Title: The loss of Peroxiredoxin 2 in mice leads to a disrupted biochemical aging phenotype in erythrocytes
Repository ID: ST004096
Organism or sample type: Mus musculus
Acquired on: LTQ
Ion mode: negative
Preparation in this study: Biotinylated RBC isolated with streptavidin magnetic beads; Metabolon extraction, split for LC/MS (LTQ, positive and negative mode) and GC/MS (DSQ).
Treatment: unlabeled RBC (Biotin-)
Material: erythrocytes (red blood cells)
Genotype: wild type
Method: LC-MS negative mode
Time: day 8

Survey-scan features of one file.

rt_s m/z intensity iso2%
371 289.1 3.4e3 -
371 507.0 8.0e3 -
371 903.6 7.1e3 -
371 901.3 7.0e3 -
371 382.7 6.7e3 -
371 521.5 6.2e3 -
371 393.4 6.0e3 -
371 879.3 5.7e3 -
371 218.2 5.4e3 -
371 224.2 5.0e3 -
371 696.4 4.8e3 -
371 549.1 4.0e3 -
371 809.7 3.8e3 -
371 456.4 3.4e3 -
371 432.5 3.4e3 -
371 674.6 3.3e3 -
371 787.6 3.0e3 -
371 535.8 2.6e3 -
371 933.5 2.6e3 -
371 839.6 2.1e3 -
371 866.1 1.1e4 -
371 373.6 9.8e3 -
371 637.7 8.1e3 -
371 664.8 8.0e3 -
371 809.3 6.8e3 -
371 407.7 5.9e3 -
371 828.1 5.7e3 -
371 273.3 5.5e3 -
371 292.5 5.5e3 -
371 915.6 5.5e3 -
371 732.7 5.0e3 -
371 705.1 4.5e3 -
371 216.3 3.9e3 -
371 362.6 3.1e3 -
371 443.9 3.0e3 -
371 408.2 2.9e3 -
371 306.4 2.6e3 -
372 677.6 1.2e4 -
372 505.9 1.1e4 -
372 552.6 6.5e3 -
372 665.8 6.4e3 -
372 463.4 5.9e3 -
372 681.8 5.7e3 -
372 508.9 5.3e3 -
372 562.6 5.1e3 -
372 376.7 3.3e3 -
372 482.4 3.3e3 -
372 619.9 8.5e3 -
372 709.6 8.5e3 -
372 804.5 7.6e3 -
372 160.1 7.3e3 -
372 413.5 5.0e3 -
372 595.5 4.8e3 -
372 391.4 4.5e3 -
372 262.4 3.8e3 -
372 816.7 3.3e3 -
373 877.6 1.4e4 -
373 381.5 9.8e3 -
373 793.6 5.7e3 -
373 654.7 5.1e3 -
373 414.6 3.8e3 -
373 438.4 3.6e3 -
373 701.6 3.6e3 -
373 302.2 3.2e3 -
373 360.4 2.5e3 -
373 102.2 1.6e4 -
373 692.6 9.6e3 -
373 437.4 6.3e3 -
373 775.6 6.1e3 -
373 688.8 5.6e3 -
373 421.5 5.2e3 -
373 837.4 3.5e3 -
373 110.2 2.8e3 -
373 349.4 2.7e3 -
374 520.6 6.1e3 -
374 829.4 4.9e3 -
374 478.6 4.5e3 -
374 324.5 4.4e3 -
374 813.4 2.7e3 -
374 777.5 2.5e3 -
374 860.7 1.2e4 -
374 132.2 9.5e3 -
374 773.0 5.7e3 -
374 824.5 5.7e3 -
374 235.2 4.2e3 -
374 464.4 1.3e4 -
374 365.4 6.6e3 -
374 366.5 5.5e3 -
374 695.8 4.7e3 -
374 848.9 3.6e3 -
374 304.4 3.4e3 -
374 388.9 3.4e3 -
374 394.6 3.2e3 -
374 772.4 3.1e3 -
374 457.0 2.6e3 -
375 415.4 9.9e3 -
375 693.9 7.8e3 -
375 830.3 7.8e3 -
375 276.5 7.8e3 -
375 397.2 7.8e3 -
375 860.3 7.6e3 -
375 416.4 7.1e3 -
375 221.2 5.6e3 -
375 556.5 4.4e3 -
375 452.7 4.2e3 -
375 380.5 4.2e3 -
375 842.9 3.6e3 -
375 882.1 3.6e3 -
375 450.9 3.6e3 -
375 290.2 3.2e3 -
375 462.6 2.9e3 -
375 335.4 2.8e3 -
375 619.6 2.6e3 -
375 743.6 2.6e3 -
375 288.1 2.5e3 -
375 733.7 2.0e3 -
375 690.5 9.2e3 -
375 810.5 9.1e3 -
375 270.3 8.4e3 -
375 374.8 8.2e3 -
375 188.2 8.0e3 -
375 354.3 7.7e3 -
375 555.6 6.8e3 -
375 588.5 5.9e3 -
375 736.5 5.9e3 -
375 670.3 5.3e3 -
375 805.3 5.2e3 -
375 505.3 5.1e3 -
375 274.3 4.6e3 -
375 869.5 4.6e3 -
375 656.7 4.6e3 -
375 268.6 4.3e3 -
375 590.5 4.1e3 -
375 894.2 4.1e3 -
375 843.8 3.8e3 -
375 385.9 3.5e3 -
375 357.4 3.4e3 -
375 378.1 2.9e3 -
375 468.5 2.3e3 -
375 934.3 1.7e3 -
376 398.9 1.4e4 -
376 678.7 1.2e4 -
376 328.7 9.4e3 -
376 329.6 8.7e3 -
376 821.3 7.3e3 -
376 679.3 6.2e3 -
376 441.3 5.7e3 -
376 932.5 4.2e3 -
376 705.4 4.1e3 -
376 585.5 3.1e3 -
376 442.0 2.8e3 -
376 495.1 2.6e3 -
376 616.4 2.3e3 -
376 902.8 7.1e3 -
376 463.8 6.5e3 -
376 472.5 5.8e3 -
376 420.1 5.3e3 -
376 358.2 5.0e3 -
376 342.4 3.5e3 -
376 476.4 3.4e3 -
376 456.5 3.2e3 -
376 880.6 2.6e3 -
376 467.5 2.0e3 -
376 425.3 1.5e4 27
376 554.6 1.2e4 -
376 330.5 1.2e4 -
376 396.5 1.1e4 -
376 340.4 9.5e3 -
376 680.4 8.3e3 -
376 692.9 4.4e3 -
376 809.6 4.3e3 -
376 508.4 4.2e3 -
376 457.2 4.1e3 -
376 443.4 3.8e3 -
376 382.8 3.8e3 -
376 595.4 3.4e3 -
376 584.6 3.0e3 -
376 492.0 2.9e3 -
376 498.6 2.6e3 -
376 944.9 2.4e3 -
376 607.5 2.3e3 -
377 226.6 6.9e3 -
377 397.6 5.1e3 -
377 353.4 5.0e3 -
377 653.7 4.5e3 -
377 204.2 4.4e3 -
377 388.4 3.2e3 -
377 147.1 1.1e4 -
377 392.4 5.6e3 -
377 442.6 4.8e3 -
377 869.7 3.1e3 -
377 461.1 2.7e3 -
377 308.3 2.5e3 -
377 262.2 2.4e3 -
378 492.5 1.7e3 -
378 250.7 1.0e4 -
378 423.0 3.0e3 -
379 234.2 3.5e3 -
379 791.0 1.9e3 -
379 515.6 1.8e3 -
